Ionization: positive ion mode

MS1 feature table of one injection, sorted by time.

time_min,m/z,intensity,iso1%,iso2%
6.05,129.054,8.7e0,-,-
6.05,102.009,7.8e0,-,-
6.06,1123.328,6.1e0,-,-
6.07,113.969,3.5e1,-,-
6.07,660.197,1.1e1,-,-
6.09,158.010,3.0e1,-,-
6.11,130.971,9.5e1,-,-
6.11,128.958,3.8e1,-,-
6.11,110.021,3.4e1,-,-
6.12,689.224,8.1e1,-,-
6.14,141.961,4.4e1,-,-
6.15,113.966,4.7e1,-,-
6.15,100.511,1.4e1,-,-
6.15,154.974,1.1e1,-,-
6.17,186.965,8.6e1,-,-
6.20,110.023,3.8e1,-,-
6.20,130.012,1.3e1,-,-
6.20,145.953,9.1e0,-,-
6.22,236.943,1.9e1,-,-
6.23,130.974,9.2e1,-,-
6.23,112.019,4.5e1,-,-
6.23,114.970,1.0e1,-,-
6.25,184.996,3.0e1,-,-
6.26,128.952,3.1e1,-,-
6.28,179.150,4.2e1,-,-
6.28,101.042,6.9e0,-,-
6.29,102.022,8.0e0,-,-
6.29,112.531,8.0e0,-,-
6.29,131.967,5.6e0,-,-
6.30,430.130,4.1e1,-,-
6.30,102.509,9.1e0,-,-
6.30,128.989,8.5e0,-,-
6.32,128.957,3.1e1,-,-
6.35,141.967,5.0e1,-,-
6.35,100.016,1.3e1,-,-
6.35,145.926,8.1e0,-,-
6.36,669.158,3.2e1,-,-
6.36,102.032,9.8e0,-,-
6.37,111.522,1.9e1,-,-
6.37,114.980,1.0e1,-,-
6.39,170.000,9.1e0,-,-
6.40,110.026,3.9e1,-,-
6.40,797.297,2.8e1,-,-
6.41,873.194,6.7e1,-,-
6.41,158.005,3.4e1,-,-
6.41,111.984,1.6e1,-,-
6.41,112.521,9.1e0,-,-
6.47,112.969,1.1e1,-,-
6.49,110.521,8.1e0,-,-
6.49,141.000,1.0e1,-,-
6.49,142.974,5.1e0,-,-
6.51,110.022,3.9e1,-,-
6.54,169.978,1.6e1,-,-
6.55,158.010,3.4e1,-,-
6.55,140.995,1.2e1,-,-
6.56,182.990,3.0e1,-,-
6.56,130.017,1.1e1,-,-
6.57,126.978,6.1e0,-,-
6.58,172.014,1.8e1,-,-
6.59,130.973,1.0e2,-,-
6.59,112.017,4.7e1,-,-
6.60,159.971,2.5e1,-,-
6.60,111.981,1.0e1,-,-
6.60,100.512,1.7e1,-,-
6.62,186.967,9.5e1,-,-
6.62,154.976,2.0e1,-,-
6.62,185.009,1.2e1,-,-
6.63,113.971,3.8e1,-,-
6.64,144.982,7.1e0,-,-
6.65,139.021,1.6e1,-,-
6.66,114.957,5.2e0,-,-
6.66,110.020,4.0e1,-,-
6.67,111.521,2.1e1,-,-
6.68,184.984,3.4e1,-,-
6.68,149.954,2.2e1,-,-
6.69,158.005,3.1e1,-,-
6.69,147.973,7.1e0,-,-
6.69,151.957,7.1e0,-,-
6.73,159.961,1.9e1,-,-
6.74,124.962,4.1e0,-,-
6.77,154.991,2.6e1,-,-
6.77,100.520,1.8e1,-,-
6.78,112.019,7.1e1,-,-
6.78,169.970,1.1e1,-,-
6.79,236.944,1.7e1,-,-
6.80,113.015,1.1e1,-,-
6.80,109.514,3.0e0,-,-
6.82,115.965,1.6e1,-,-
6.82,101.049,1.0e1,-,-
6.82,129.054,8.7e0,-,-
6.83,113.965,3.9e1,-,-
6.85,241.881,1.8e1,-,-
6.86,158.004,2.9e1,-,-
6.87,186.962,9.8e1,-,-
6.87,141.968,5.8e1,-,-
6.87,102.028,2.3e1,-,-
6.87,112.964,9.6e0,-,-
6.88,130.010,1.2e1,-,-
6.88,187.954,1.0e1,-,-
6.93,158.011,3.3e1,-,-
